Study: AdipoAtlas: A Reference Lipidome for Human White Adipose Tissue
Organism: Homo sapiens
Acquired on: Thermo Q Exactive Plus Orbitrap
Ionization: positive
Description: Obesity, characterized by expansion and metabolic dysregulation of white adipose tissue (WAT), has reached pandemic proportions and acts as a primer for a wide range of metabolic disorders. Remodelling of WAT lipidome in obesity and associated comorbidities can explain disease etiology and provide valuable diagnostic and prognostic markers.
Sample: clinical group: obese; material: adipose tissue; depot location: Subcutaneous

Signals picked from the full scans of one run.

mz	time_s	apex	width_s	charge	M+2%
102.128	2317	1.1e8	4	1	-
102.128	2321	1.1e8	6	1	-
102.128	2329	1.2e8	5	-	-
102.128	2330	1.1e8	3	-	-
102.128	2331	1.1e8	6	-	-
102.128	2336	1.2e8	4	-	-
102.128	2340	1.1e8	6	-	-
102.128	2347	1.2e8	8	1	-
102.128	2351	1.2e8	4	-	-
102.128	2356	1.1e8	5	-	-
102.128	2359	1.1e8	2	-	-
102.128	2360	1.2e8	3	-	-
102.128	2367	1.2e8	3	1	-
102.128	2370	1.2e8	5	1	-
102.128	2376	1.1e8	2	1	-
102.128	2378	1.2e8	4	-	-
102.128	2380	1.1e8	3	1	-
102.128	2381	1.1e8	3	1	-
102.128	2383	1.1e8	3	-	-
102.128	2389	1.1e8	2	1	-
102.128	2390	1.2e8	6	1	-
102.128	2393	1.2e8	4	-	-
102.128	2396	1.2e8	6	-	-
102.128	2401	1.1e8	3	1	-
102.128	2408	1.1e8	9	1	-
102.128	2411	1.2e8	7	-	-
102.128	2412	1.1e8	3	-	-
102.128	2420	1.2e8	6	-	-
102.128	2424	1.1e8	3	1	-
102.128	2426	1.1e8	3	1	-
102.128	2428	1.1e8	2	-	-
102.128	2430	1.1e8	2	-	-
102.128	2431	1.1e8	4	-	-
102.128	2434	1.2e8	4	-	-
102.128	2436	1.1e8	2	-	-
102.128	2439	1.1e8	6	-	-
102.128	2442	1.2e8	5	-	-
102.128	2451	1.2e8	5	-	-
102.128	2454	1.1e8	3	-	-
102.128	2459	1.1e8	5	-	-
102.128	2464	1.2e8	6	-	-
102.128	2474	1.1e8	2	1	-
102.128	2476	1.1e8	4	-	-
102.128	2482	1.2e8	3	-	-
102.128	2487	1.2e8	6	1	-
102.128	2490	1.1e8	3	-	-
102.128	2492	1.1e8	2	-	-
102.128	2493	1.1e8	2	-	-
102.128	2497	1.2e8	2	-	-
102.128	2498	1.1e8	5	-	-
102.128	2506	1.2e8	5	-	-
102.128	2512	1.1e8	2	1	-
102.128	2513	1.2e8	5	1	-
102.128	2518	1.2e8	4	-	-
102.128	2520	1.1e8	3	-	-
102.128	2522	1.2e8	3	1	-
102.128	2525	1.2e8	6	1	-
102.128	2531	1.2e8	4	-	-
102.128	2534	1.1e8	4	1	-
102.128	2540	1.2e8	4	-	-
102.128	2543	1.2e8	3	1	-
102.128	2546	1.2e8	6	1	-
102.128	2549	1.2e8	3	-	-
102.128	2552	1.2e8	2	-	-
102.128	2553	1.2e8	5	-	-
102.128	2564	1.2e8	3	1	-
102.128	2576	1.1e8	3	-	-
102.128	2581	1.2e8	5	-	-
102.128	2583	1.1e8	2	-	-
102.128	2586	1.1e8	7	-	-
102.128	2589	1.1e8	5	1	-
102.128	2592	1.1e8	3	-	-
102.128	2595	1.2e8	8	-	-
102.128	2598	1.1e8	4	1	-
102.128	2600	1.2e8	3	1	-
102.128	2603	1.2e8	5	1	-
102.128	2609	1.1e8	4	1	-
102.128	2611	1.2e8	9	1	-
102.128	2616	1.1e8	8	1	-
102.128	2622	1.1e8	2	-	-
102.128	2624	1.2e8	7	-	-
102.128	2635	1.1e8	4	-	-
102.128	2637	1.1e8	3	-	-
102.128	2641	1.1e8	6	-	-
102.128	2643	1.1e8	2	-	-
102.128	2644	1.1e8	3	1	-
102.128	2645	1.2e8	3	1	-
102.128	2645	1.1e8	2	1	-
102.128	2652	1.2e8	2	-	-
102.128	2653	1.2e8	4	-	-
102.128	2656	1.1e8	2	-	-
102.128	2657	1.1e8	2	-	-
102.128	2658	1.1e8	5	-	-
102.128	2660	1.1e8	2	-	-
102.128	2662	1.1e8	3	-	-
102.128	2665	1.1e8	4	-	-
102.128	2668	1.2e8	5	-	-
102.128	2670	1.1e8	2	-	-
102.128	2671	1.1e8	6	1	-
102.128	2677	1.2e8	3	1	-
